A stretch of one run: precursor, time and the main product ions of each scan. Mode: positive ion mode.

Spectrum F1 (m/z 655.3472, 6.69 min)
184.0716 | 12; 425.2141 | 5; 641.4790 | 11; 653.4159 | 9; 655.3472 | 100

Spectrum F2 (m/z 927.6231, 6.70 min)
133.0856 | 7; 134.0915 | 2; 177.1120 | 6; 178.1110 | 1; 179.1186 | 1; 184.0744 | 2; 221.1413 | 2; 723.4384 | 2; 922.6639 | 4; 923.6690 | 15; 924.6705 | 10; 925.6763 | 2; 927.6217 | 100

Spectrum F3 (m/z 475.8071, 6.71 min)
133.0872 | 21; 134.0914 | 8; 144.0767 | 12; 166.0885 | 14; 177.1112 | 16; 188.1038 | 18; 210.1151 | 7; 232.1295 | 9; 254.1436 | 7; 351.1967 | 8; 351.6965 | 8; 373.2129 | 100; 373.7133 | 63; 374.2180 | 12; 384.7423 | 8; 472.8393 | 14; 473.3425 | 17; 475.8081 | 83

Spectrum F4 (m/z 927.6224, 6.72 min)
133.0868 | 6; 177.1113 | 3; 178.1182 | 2; 184.0737 | 2; 922.6677 | 4; 923.6702 | 19; 924.4749 | 1; 924.6724 | 10; 925.6831 | 2; 927.6240 | 100

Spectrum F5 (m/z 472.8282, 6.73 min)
124.0789 | 10; 133.0847 | 17; 155.0990 | 6; 166.0892 | 14; 177.1119 | 23; 188.1017 | 16; 210.1179 | 7; 221.1381 | 12; 232.1269 | 11; 243.1516 | 7; 362.2206 | 21; 362.7213 | 15; 370.7361 | 12; 373.2129 | 100; 373.7142 | 25; 374.2138 | 14; 437.2303 | 6; 472.8306 | 9

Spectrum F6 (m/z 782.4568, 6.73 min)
103.0218 | 10; 133.0874 | 8; 145.0671 | 6; 147.0462 | 71; 148.0496 | 8; 149.0425 | 9; 184.0738 | 8; 191.0733 | 24; 221.0836 | 13; 222.0846 | 6; 235.0991 | 9; 239.0935 | 19; 240.1008 | 9; 279.1270 | 11; 585.3326 | 19; 586.3279 | 10; 780.5435 | 9; 782.4563 | 100

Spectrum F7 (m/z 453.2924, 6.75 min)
133.0855 | 17; 144.0784 | 11; 166.0877 | 7; 177.1096 | 15; 188.1015 | 19; 210.1164 | 6; 221.1396 | 8; 232.1270 | 9; 254.1425 | 8; 289.1563 | 4; 307.1804 | 5; 351.2010 | 59; 351.6996 | 29; 352.2027 | 14; 362.2286 | 7; 437.2312 | 9; 450.7937 | 6; 453.2920 | 100

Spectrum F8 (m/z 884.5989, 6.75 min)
133.0855 | 2; 177.1138 | 3; 184.0745 | 3; 879.6467 | 3; 880.3894 | 2; 880.5687 | 2; 880.6434 | 12; 881.6439 | 6; 882.2968 | 2; 882.6464 | 2; 884.5992 | 100

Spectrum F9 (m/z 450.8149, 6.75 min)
133.0862 | 16; 144.0767 | 10; 166.0891 | 14; 177.1101 | 13; 188.1022 | 13; 210.1163 | 13; 232.1276 | 19; 254.1438 | 8; 298.1664 | 9; 340.2078 | 27; 340.7131 | 11; 348.7201 | 11; 351.1995 | 100; 351.7001 | 39; 352.2067 | 6; 352.7062 | 7; 437.2339 | 9; 450.8136 | 6

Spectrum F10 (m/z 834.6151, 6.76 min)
131.0681 | 2; 133.0851 | 23; 134.0882 | 2; 177.1114 | 8; 178.1140 | 2; 184.0739 | 1; 221.1382 | 3; 547.3383 | 2; 635.3856 | 12; 636.3904 | 5; 637.3879 | 2; 817.5960 | 3; 818.5889 | 2; 831.4477 | 3; 831.5224 | 2; 832.4381 | 3; 832.5987 | 2; 834.6147 | 100

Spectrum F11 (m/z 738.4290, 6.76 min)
133.0854 | 16; 145.0684 | 7; 147.0469 | 61; 148.0470 | 9; 149.0446 | 9; 189.0945 | 6; 191.0730 | 19; 221.0863 | 17; 235.0993 | 6; 239.0954 | 19; 279.1277 | 6; 323.1528 | 7; 541.3049 | 48; 542.3080 | 12; 703.3920 | 6; 722.4037 | 8; 736.5186 | 6; 738.4299 | 100

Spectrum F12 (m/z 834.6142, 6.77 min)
115.0741 | 1; 131.0684 | 2; 133.0861 | 30; 134.0882 | 2; 175.0974 | 2; 177.1109 | 14; 178.1162 | 2; 219.1223 | 1; 221.1364 | 3; 265.1635 | 1; 635.3832 | 14; 636.3831 | 4; 637.3900 | 1; 817.5938 | 2; 818.5884 | 2; 831.4329 | 2; 832.4371 | 2; 834.6160 | 100

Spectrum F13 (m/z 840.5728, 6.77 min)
105.0712 | 1; 133.0878 | 4; 143.1413 | 2; 183.1184 | 1; 720.3890 | 1; 836.6167 | 5; 837.4694 | 2; 837.6243 | 3; 838.4985 | 1; 838.6319 | 2; 840.5740 | 100

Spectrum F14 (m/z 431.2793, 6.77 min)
133.0876 | 12; 144.0780 | 7; 155.0974 | 4; 166.0872 | 8; 177.1122 | 12; 188.1035 | 8; 210.1168 | 7; 221.1358 | 6; 232.1320 | 4; 254.1395 | 4; 265.1660 | 6; 329.1864 | 29; 329.6874 | 11; 330.1904 | 5; 340.2093 | 9; 340.7135 | 5; 429.3162 | 5; 431.2783 | 100

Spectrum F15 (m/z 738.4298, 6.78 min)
103.0212 | 9; 133.0871 | 11; 145.0673 | 15; 146.0721 | 12; 147.0481 | 49; 191.0715 | 20; 192.0730 | 8; 221.0829 | 12; 235.0969 | 24; 239.0929 | 15; 375.2476 | 8; 497.2644 | 8; 541.3063 | 41; 543.3243 | 7; 607.3458 | 10; 736.4653 | 10; 736.5027 | 8; 738.4300 | 100

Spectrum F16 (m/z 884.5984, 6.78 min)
133.0912 | 7; 166.0898 | 5; 184.0730 | 11; 710.4902 | 5; 880.6397 | 16; 881.6539 | 7; 884.5987 | 100

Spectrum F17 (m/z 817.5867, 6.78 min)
133.0849 | 32; 134.0907 | 5; 175.0930 | 4; 177.1120 | 11; 184.0751 | 5; 221.1345 | 10; 283.1786 | 5; 381.3177 | 4; 397.2400 | 4; 415.2498 | 6; 591.3619 | 7; 617.3786 | 4; 635.3848 | 100; 636.3845 | 26; 637.3884 | 11; 814.5247 | 4; 815.4952 | 9; 817.5883 | 9

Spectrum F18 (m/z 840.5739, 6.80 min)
133.0846 | 4; 143.1443 | 2; 177.1128 | 2; 184.0779 | 2; 253.2206 | 1; 268.2255 | 1; 380.3178 | 2; 617.4422 | 1; 637.3937 | 2; 836.6215 | 6; 836.9008 | 1; 837.4686 | 2; 837.5530 | 1; 837.6207 | 4; 838.6027 | 2; 838.9492 | 2; 840.5733 | 100

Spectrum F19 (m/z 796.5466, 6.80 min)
133.0829 | 2; 135.0921 | 1; 313.2682 | 1; 463.2419 | 1; 539.2842 | 2; 792.5905 | 7; 793.5997 | 3; 794.5165 | 2; 794.5970 | 1; 796.5474 | 100

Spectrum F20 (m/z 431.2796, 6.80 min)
133.0876 | 12; 144.0785 | 11; 166.0894 | 14; 173.0785 | 8; 188.1037 | 14; 210.1173 | 7; 221.1390 | 10; 232.1275 | 6; 254.1566 | 5; 329.1885 | 53; 329.6880 | 23; 330.1897 | 8; 330.6847 | 8; 428.2716 | 6; 428.7827 | 7; 429.2793 | 11; 429.3126 | 24; 431.2794 | 100

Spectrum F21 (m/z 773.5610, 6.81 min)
133.0853 | 20; 175.1026 | 3; 177.1129 | 17; 184.0745 | 4; 221.1408 | 7; 265.1630 | 7; 309.1912 | 6; 327.1999 | 3; 353.2178 | 6; 397.2407 | 4; 503.3047 | 3; 529.3202 | 4; 548.3312 | 3; 591.3571 | 100; 592.3625 | 39; 593.3665 | 11; 771.5253 | 3; 773.5593 | 11

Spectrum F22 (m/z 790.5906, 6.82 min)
117.0903 | 1; 131.0710 | 1; 133.0866 | 25; 134.0891 | 2; 175.0974 | 2; 177.1118 | 9; 221.1388 | 2; 265.1638 | 1; 313.2740 | 1; 371.2293 | 1; 539.2938 | 1; 591.3576 | 12; 592.3615 | 4; 593.3632 | 1; 773.5618 | 2; 787.4091 | 1; 788.4141 | 1; 790.5906 | 100

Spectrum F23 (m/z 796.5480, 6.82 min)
133.0860 | 2; 313.2731 | 1; 792.5931 | 4; 793.6021 | 3; 795.0258 | 1; 796.5498 | 100

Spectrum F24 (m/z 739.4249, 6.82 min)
147.0475 | 6; 167.0759 | 2; 184.0738 | 3; 191.0705 | 3; 239.0898 | 2; 383.2044 | 4; 493.2775 | 3; 494.2771 | 2; 497.2710 | 2; 542.3019 | 2; 607.3442 | 3; 739.4249 | 100

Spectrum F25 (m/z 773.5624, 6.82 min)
117.0899 | 3; 131.0686 | 4; 133.0865 | 24; 175.0965 | 5; 177.1120 | 24; 184.0715 | 5; 239.1508 | 4; 265.1656 | 3; 309.1903 | 9; 353.2157 | 7; 397.2485 | 4; 415.2552 | 3; 503.3064 | 4; 591.3589 | 100; 591.4305 | 5; 592.3614 | 29; 593.3632 | 8; 773.5616 | 6

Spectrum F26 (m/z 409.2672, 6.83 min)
133.0853 | 6; 155.0978 | 7; 166.0880 | 14; 177.1106 | 10; 188.1021 | 7; 199.1232 | 5; 232.1306 | 4; 276.1605 | 4; 285.1594 | 4; 307.1723 | 11; 307.6784 | 17; 315.1605 | 5; 341.2078 | 4; 393.2131 | 4; 406.2558 | 4; 406.7620 | 9; 407.2647 | 7; 409.2671 | 100

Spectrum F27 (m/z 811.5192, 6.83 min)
147.0474 | 5; 184.0682 | 5; 311.2590 | 9; 313.2727 | 10; 380.3135 | 10; 381.3172 | 5; 439.3890 | 8; 440.3971 | 5; 446.3450 | 6; 629.3472 | 11; 807.6180 | 8; 808.6213 | 9; 809.5420 | 5; 809.6168 | 16; 811.5176 | 100

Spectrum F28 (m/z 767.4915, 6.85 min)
767.4896 | 100

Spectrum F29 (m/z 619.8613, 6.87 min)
105.0698 | 100; 106.0740 | 15; 133.0853 | 16; 139.0727 | 10; 177.1102 | 10; 251.1445 | 28; 252.1523 | 12; 329.1922 | 14; 457.9868 | 9; 477.9880 | 11; 507.2840 | 9; 540.0024 | 19; 556.8345 | 9; 558.0168 | 12; 559.3083 | 10; 617.3756 | 10; 617.8811 | 14; 619.8625 | 32

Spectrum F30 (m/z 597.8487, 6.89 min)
105.0694 | 100; 106.0738 | 7; 133.0853 | 17; 177.1120 | 9; 209.1280 | 8; 225.1284 | 7; 232.1312 | 6; 237.1628 | 7; 251.1413 | 19; 253.1653 | 7; 329.1861 | 9; 360.6906 | 7; 433.2450 | 8; 496.2852 | 7; 534.8308 | 6; 537.7955 | 7; 595.3622 | 7; 597.8488 | 29

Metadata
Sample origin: Cyanobacteria
Mass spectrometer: maXis
Project: Cyanobacteria Plate 32 33 34
